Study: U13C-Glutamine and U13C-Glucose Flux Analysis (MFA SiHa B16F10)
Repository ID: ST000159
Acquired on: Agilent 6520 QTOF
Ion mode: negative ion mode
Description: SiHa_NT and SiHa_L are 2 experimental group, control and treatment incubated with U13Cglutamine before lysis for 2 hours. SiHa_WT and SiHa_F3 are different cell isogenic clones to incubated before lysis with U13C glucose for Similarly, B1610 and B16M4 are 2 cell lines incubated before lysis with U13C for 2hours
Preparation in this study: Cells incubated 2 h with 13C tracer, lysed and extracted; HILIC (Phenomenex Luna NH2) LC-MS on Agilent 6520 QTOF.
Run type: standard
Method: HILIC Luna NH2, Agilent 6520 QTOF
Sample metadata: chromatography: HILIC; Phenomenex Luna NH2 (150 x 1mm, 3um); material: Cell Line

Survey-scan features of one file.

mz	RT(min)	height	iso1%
235.183	16.51	7.8e2	-
493.316	16.51	7.4e2	-
157.923	16.53	8.0e2	-
211.078	16.55	1.2e3	-
304.168	16.55	1.1e3	-
120.037	16.55	8.7e2	-
263.101	16.55	8.6e2	-
196.994	16.55	7.1e2	-
318.885	16.56	1.3e3	-
434.293	16.56	1.1e3	-
439.112	16.56	8.9e2	-
465.281	16.56	8.5e2	-
338.064	16.58	1.0e3	-
535.804	16.60	1.5e3	-
406.246	16.60	9.4e2	-
354.855	16.60	7.8e2	-
134.970	16.61	1.1e3	-
233.049	16.61	1.0e3	-
311.903	16.61	9.5e2	-
386.033	16.63	1.5e3	-
214.916	16.63	1.1e3	-
463.283	16.63	7.6e2	-
350.867	16.65	1.3e3	-
448.273	16.65	9.9e2	-
438.968	16.65	8.5e2	-
254.905	16.65	8.5e2	-
457.295	16.65	7.9e2	-
285.098	16.66	1.3e3	-
457.831	16.66	1.1e3	-
364.890	16.68	1.4e3	-
134.972	16.68	1.0e3	-
415.874	16.68	9.4e2	-
617.348	16.68	8.7e2	-
122.969	16.68	7.1e2	-
192.911	16.70	9.7e2	-
255.234	16.71	1.2e3	-
265.009	16.71	1.2e3	-
293.891	16.73	1.6e3	-
275.106	16.73	1.3e3	-
307.079	16.73	9.3e2	-
193.055	16.73	8.9e2	-
356.996	16.73	8.6e2	-
247.046	16.73	8.1e2	-
461.293	16.75	1.3e3	-
271.096	16.75	1.1e3	-
493.314	16.75	9.1e2	-
434.971	16.75	8.8e2	-
439.878	16.76	9.8e2	-
489.301	16.76	9.3e2	-
270.890	16.76	8.3e2	-
171.141	16.76	7.2e2	-
316.849	16.78	1.7e3	-
242.871	16.78	1.1e3	-
519.330	16.78	9.0e2	-
477.840	16.78	7.1e2	-
253.022	16.80	9.4e2	-
380.906	16.80	8.5e2	-
156.893	16.80	8.3e2	-
358.878	16.80	7.0e2	-
312.851	16.81	1.6e3	-
234.872	16.81	1.4e3	-
500.839	16.81	1.1e3	-
160.893	16.81	1.0e3	-
390.830	16.81	9.4e2	-
450.289	16.81	8.6e2	-
416.872	16.81	8.3e2	-
311.900	16.81	8.2e2	-
237.872	16.83	1.4e3	-
404.231	16.83	1.1e3	-
236.873	16.83	1.0e3	-
418.251	16.83	9.6e2	-
463.281	16.83	9.5e2	-
312.898	16.83	9.4e2	-
304.167	16.83	8.9e2	-
438.785	16.83	8.3e2	-
450.292	16.83	7.4e2	-
587.306	16.85	1.6e3	-
239.870	16.85	1.3e3	-
390.252	16.85	1.1e3	-
320.852	16.85	1.1e3	-
198.955	16.85	1.0e3	-
137.937	16.85	8.0e2	-
371.867	16.85	7.6e2	-
375.816	16.85	7.4e2	-
315.849	16.86	1.5e3	-
242.875	16.86	1.3e3	-
162.893	16.86	1.2e3	-
378.818	16.86	9.0e2	-
156.897	16.86	7.6e2	-
363.207	16.86	7.2e2	-
519.851	16.88	9.3e2	-
457.290	16.88	8.7e2	-
446.267	16.88	7.7e2	-
356.990	16.90	1.1e3	-
454.795	16.90	9.1e2	-
477.844	16.90	8.5e2	-
577.819	16.90	8.3e2	-
439.874	16.90	7.6e2	-
347.214	16.91	1.0e3	-
491.306	16.91	7.1e2	-
195.033	16.93	1.7e3	-
176.979	16.93	9.4e2	-
536.807	16.95	1.4e3	-
413.874	16.95	8.9e2	-
413.824	16.95	8.3e2	-
489.291	16.95	8.1e2	-
448.268	16.96	9.7e2	-
353.857	16.96	9.2e2	-
439.880	16.96	7.5e2	-
612.792	16.96	7.3e2	-
233.046	16.98	1.3e3	-
255.233	16.98	1.2e3	-
214.913	16.98	9.5e2	-
138.938	16.98	8.6e2	-
271.100	17.00	1.1e3	-
607.382	17.00	9.7e2	-
146.029	17.00	7.3e2	-
294.890	17.01	1.5e3	-
439.114	17.01	1.0e3	-
304.171	17.01	8.7e2	-
552.819	17.03	1.5e3	-
500.838	17.03	1.1e3	-
611.144	17.03	9.6e2	-
656.790	17.03	8.8e2	-
617.352	17.03	8.1e2	-
414.254	17.03	7.6e2	-
265.005	17.05	1.4e3	-
257.924	17.05	1.3e3	-
361.190	17.05	1.2e3	-
415.875	17.05	1.2e3	-
490.800	17.05	9.8e2	-
354.856	17.05	9.6e2	-
579.812	17.05	9.5e2	-
217.102	17.05	8.9e2	-
358.883	17.05	8.9e2	-
287.914	17.05	7.9e2	-
461.290	17.06	1.6e3	-
473.289	17.06	1.5e3	-
283.265	17.06	1.1e3	-
214.918	17.06	1.1e3	-
371.870	17.06	8.9e2	-
430.247	17.06	7.7e2	-
612.786	17.06	7.7e2	61
259.925	17.06	7.7e2	-
579.817	17.06	7.5e2	-
459.307	17.08	1.3e3	-
448.275	17.08	9.6e2	-
416.872	17.08	8.7e2	-
278.152	17.08	7.6e2	-
434.974	17.08	7.1e2	-
477.840	17.10	8.0e2	-
261.074	17.10	7.7e2	-
372.863	17.11	9.7e2	-
594.775	17.13	1.3e3	-
455.835	17.13	1.1e3	-
173.074	17.13	8.8e2	-
356.995	17.13	8.7e2	-
198.956	17.13	7.9e2	-
643.362	17.13	7.4e2	-
533.811	17.15	1.3e3	-
235.181	17.15	1.2e3	-
489.298	17.15	9.7e2	-
208.071	17.15	8.4e2	-
423.276	17.15	7.8e2	-
320.165	17.15	7.7e2	-
520.848	17.15	7.6e2	-
312.895	17.16	1.3e3	-
253.020	17.18	1.1e3	-
134.970	17.18	9.9e2	-
404.232	17.18	9.1e2	-
347.209	17.20	7.9e2	-
418.255	17.20	7.6e2	45
407.272	17.20	7.4e2	-
235.177	17.20	7.2e2	-
138.933	17.20	7.2e2	-
358.878	17.23	7.8e2	-
465.285	17.25	1.0e3	-
348.865	17.25	8.8e2	-
276.881	17.25	7.4e2	-
177.036	17.26	1.1e3	-
448.271	17.26	1.1e3	-
463.280	17.26	1.0e3	-
406.244	17.26	9.9e2	-
581.365	17.26	9.6e2	-
217.105	17.26	7.7e2	-
193.056	17.28	8.8e2	-
261.126	17.28	8.4e2	-
259.923	17.28	7.5e2	-
174.902	17.30	1.6e3	-
193.911	17.30	9.7e2	-
198.954	17.30	9.2e2	-
391.247	17.30	7.7e2	-
380.903	17.35	8.8e2	-
285.048	17.35	8.1e2	-
259.920	17.36	9.1e2	-
454.833	17.38	1.0e3	-
152.931	17.38	1.0e3	-
261.130	17.38	7.5e2	-
519.330	17.38	7.1e2	-
271.097	17.40	1.2e3	-
